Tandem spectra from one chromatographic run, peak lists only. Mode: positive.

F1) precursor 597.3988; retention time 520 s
1. 133.0899:5%
2. 177.1149:4%
3. 261.1347:10%
4. 525.3011:4%
5. 574.3996:8%
6. 574.9079:6%
7. 594.4053:6%
8. 594.8950:4%
9. 595.3584:4%
10. 595.4191:8%
11. 595.8859:4%
12. 597.3967:100%

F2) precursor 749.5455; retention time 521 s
1. 133.0904:2%
2. 337.1100:3%
3. 365.1345:2%
4. 746.5213:3%
5. 747.4996:5%
6. 749.5472:100%

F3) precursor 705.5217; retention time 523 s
1. 89.0627:2%
2. 197.1195:2%
3. 337.1046:3%
4. 365.1424:37%
5. 366.1458:9%
6. 703.4423:3%
7. 703.4980:5%
8. 705.5212:100%

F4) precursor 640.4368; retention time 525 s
1. 99.0783:2%
2. 115.0781:6%
3. 133.0875:3%
4. 157.1258:3%
5. 305.1568:6%
6. 317.1725:2%
7. 365.1419:2%
8. 637.5051:4%
9. 638.4238:2%
10. 638.4639:2%
11. 640.4359:100%

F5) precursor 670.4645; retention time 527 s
1. 117.0933:2%
2. 255.1652:1%
3. 313.2039:1%
4. 389.2538:2%
5. 447.2963:2%
6. 505.3457:1%
7. 506.3414:1%
8. 621.4274:1%
9. 622.4315:1%
10. 667.4020:2%
11. 667.4542:3%
12. 667.5200:6%
13. 668.5228:3%
14. 670.4641:100%

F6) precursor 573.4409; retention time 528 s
1. 337.1057:2%
2. 490.0098:2%
3. 570.4529:2%
4. 571.3900:2%
5. 571.4233:2%
6. 573.4410:100%

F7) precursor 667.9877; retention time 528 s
1. 117.0923:88%
2. 157.1083:60%
3. 175.1362:100%
4. 186.1226:52%
5. 233.1798:66%
6. 332.2193:32%
7. 371.2540:30%
8. 389.2514:57%
9. 447.2964:69%
10. 563.3810:58%
11. 621.4301:74%
12. 664.4662:59%
13. 665.4244:67%
14. 665.5049:61%

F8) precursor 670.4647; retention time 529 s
1. 117.0928:2%
2. 175.1324:1%
3. 186.1271:1%
4. 233.1768:1%
5. 331.2149:1%
6. 389.2601:1%
7. 447.2991:2%
8. 505.3396:1%
9. 621.4255:1%
10. 667.4688:2%
11. 667.5148:2%
12. 668.4528:1%
13. 668.5243:2%
14. 670.4643:100%

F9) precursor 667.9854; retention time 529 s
1. 99.0818:35%
2. 117.0915:100%
3. 157.1062:40%
4. 157.1227:49%
5. 175.1359:90%
6. 186.1275:34%
7. 233.1776:41%
8. 313.2007:45%
9. 389.2598:78%
10. 447.2983:61%
11. 505.3424:51%
12. 563.3804:56%
13. 621.4233:33%
14. 665.4913:55%

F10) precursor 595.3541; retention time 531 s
1. 279.2386:1%
2. 465.2085:2%
3. 537.2744:2%
4. 539.2903:12%
5. 540.2929:5%
6. 592.4339:2%
7. 593.3379:7%
8. 593.4038:2%
9. 595.3531:100%

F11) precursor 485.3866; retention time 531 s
1. 483.3714:4%
2. 485.3870:100%

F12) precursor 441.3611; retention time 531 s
1. 107.0871:4%
2. 423.3295:7%
3. 425.3467:8%
4. 439.3605:5%
5. 441.3609:100%

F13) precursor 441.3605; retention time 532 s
1. 107.0871:5%
2. 135.1191:8%
3. 423.3294:13%
4. 425.3379:10%
5. 438.3526:7%
6. 439.3628:13%
7. 441.3625:100%

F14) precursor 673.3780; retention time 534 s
1. 407.2103:5%
2. 669.9573:26%
3. 670.4626:100%
4. 670.9646:66%
5. 671.4664:33%
6. 673.3696:9%

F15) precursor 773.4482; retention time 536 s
1. 337.1098:22%
2. 338.1107:4%
3. 459.3279:100%
4. 460.3328:37%
5. 461.3344:4%

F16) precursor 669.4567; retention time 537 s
1. 115.0758:6%
2. 143.1063:2%
3. 197.0118:5%
4. 215.0196:3%
5. 309.2814:5%
6. 387.2392:3%
7. 503.3212:2%
8. 666.4436:2%
9. 666.5089:4%
10. 666.7498:5%
11. 667.0848:4%
12. 667.4350:4%
13. 667.5286:4%
14. 669.4582:100%

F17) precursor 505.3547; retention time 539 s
1. 184.8912:2%
2. 502.3522:3%
3. 505.3575:100%

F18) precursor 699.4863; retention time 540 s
1. 117.0929:3%
2. 157.1030:1%
3. 175.1359:2%
4. 186.1254:1%
5. 311.2979:1%
6. 337.1053:1%
7. 389.2580:2%
8. 447.3022:2%
9. 505.3414:2%
10. 563.3807:2%
11. 621.4244:1%
12. 679.4701:1%
13. 697.4834:2%
14. 699.4846:100%

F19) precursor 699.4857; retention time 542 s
1. 117.0931:2%
2. 157.1053:1%
3. 175.1365:3%
4. 186.1276:1%
5. 313.2041:1%
6. 331.2093:1%
7. 389.2548:3%
8. 429.2907:1%
9. 447.2967:2%
10. 505.3390:4%
11. 563.3847:2%
12. 621.4249:2%
13. 697.4901:1%
14. 699.4850:100%

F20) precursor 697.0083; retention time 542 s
1. 117.0928:80%
2. 175.1354:100%
3. 186.1277:32%
4. 233.1763:44%
5. 313.2011:30%
6. 331.2179:29%
7. 389.2569:63%
8. 447.2978:58%
9. 505.3425:65%
10. 506.3445:33%
11. 563.3859:63%
12. 621.4294:42%
13. 679.4678:35%
14. 695.4772:29%

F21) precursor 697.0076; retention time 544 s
1. 99.0817:23%
2. 117.0937:77%
3. 157.1036:28%
4. 175.1350:66%
5. 186.1274:32%
6. 233.1781:35%
7. 389.2545:67%
8. 447.3005:100%
9. 505.3426:59%
10. 563.3812:61%
11. 621.4252:43%
12. 679.4667:47%
13. 693.4576:38%
14. 695.4822:29%

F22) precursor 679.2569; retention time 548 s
1. 115.0766:3%
2. 337.1093:44%
3. 338.1112:8%
4. 365.1408:100%
5. 366.1436:21%
6. 367.1520:4%
7. 677.3954:4%
8. 677.4542:10%

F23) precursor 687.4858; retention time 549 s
1. 115.0770:86%
2. 117.0922:11%
3. 133.0883:10%
4. 175.1340:10%
5. 311.1903:15%
6. 387.2433:23%
7. 445.2782:26%
8. 503.3200:13%
9. 619.4092:11%
10. 621.4241:10%
11. 684.4592:100%
12. 684.9645:76%
13. 685.4630:32%
14. 685.9551:12%

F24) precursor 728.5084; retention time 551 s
1. 117.0912:4%
2. 157.1044:2%
3. 175.1343:4%
4. 233.1773:3%
5. 337.1074:3%
6. 447.3009:2%
7. 505.3529:2%
8. 621.4262:2%
9. 724.9730:6%
10. 725.4109:2%
11. 725.4791:7%
12. 725.9773:4%
13. 726.4855:2%
14. 728.5067:100%

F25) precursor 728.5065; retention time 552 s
1. 117.0934:3%
2. 157.1050:2%
3. 175.1373:2%
4. 337.1075:2%
5. 389.2576:3%
6. 447.2920:3%
7. 505.3409:2%
8. 563.3813:2%
9. 621.4205:2%
10. 724.9793:6%
11. 725.4775:5%
12. 725.9850:2%
13. 726.4863:2%
14. 728.5058:100%

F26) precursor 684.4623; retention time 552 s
1. 87.0448:4%
2. 175.1330:3%
3. 295.0108:2%
4. 337.1065:3%
5. 365.1417:2%
6. 366.1432:5%
7. 367.1422:5%
8. 505.3386:2%
9. 621.4240:3%
10. 661.4612:3%
11. 661.9616:3%
12. 680.9476:6%
13. 681.4481:7%
14. 684.4602:100%

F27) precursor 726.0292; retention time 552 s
1. 117.0921:47%
2. 157.1075:16%
3. 175.1341:43%
4. 186.1253:18%
5. 233.1750:29%
6. 389.2574:27%
7. 447.2988:37%
8. 505.3417:28%
9. 563.3848:26%
10. 593.3368:25%
11. 621.3317:17%
12. 679.4662:19%
13. 723.3990:34%
14. 724.4732:100%

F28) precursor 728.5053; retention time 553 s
1. 117.0929:3%
2. 157.1050:1%
3. 175.1360:2%
4. 233.1772:1%
5. 331.2137:1%
6. 389.2560:3%
7. 447.2966:3%
8. 505.3405:2%
9. 563.3805:3%
10. 621.4261:2%
11. 679.4724:1%
12. 724.9731:2%
13. 725.4730:2%
14. 728.5063:100%

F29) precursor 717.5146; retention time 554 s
1. 117.0918:100%
2. 157.1062:34%
3. 157.1239:30%
4. 175.1364:69%
5. 186.1272:31%
6. 233.1790:56%
7. 313.2016:35%
8. 331.2129:29%
9. 389.2545:92%
10. 447.2973:70%
11. 505.3415:89%
12. 563.3824:57%
13. 621.4247:50%
14. 679.4678:44%

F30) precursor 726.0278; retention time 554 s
1. 117.0926:100%
2. 157.1053:49%
3. 175.1361:72%
4. 186.1275:51%
5. 233.1785:46%
6. 389.2560:78%
7. 447.2972:71%
8. 505.3432:78%
9. 563.3828:49%
10. 564.3803:29%
11. 621.4227:36%
12. 679.4676:42%
13. 723.4048:47%
14. 724.4722:94%

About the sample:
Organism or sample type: Homo sapiens
Instrument: maXis
Preparation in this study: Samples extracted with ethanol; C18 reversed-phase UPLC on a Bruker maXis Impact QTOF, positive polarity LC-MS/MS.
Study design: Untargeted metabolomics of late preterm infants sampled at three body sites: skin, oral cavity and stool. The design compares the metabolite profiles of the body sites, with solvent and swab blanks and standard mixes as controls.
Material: feces
Method: C18 RP-UPLC maXis Impact positive mode
Clinical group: healthy late preterm infant
Keywords: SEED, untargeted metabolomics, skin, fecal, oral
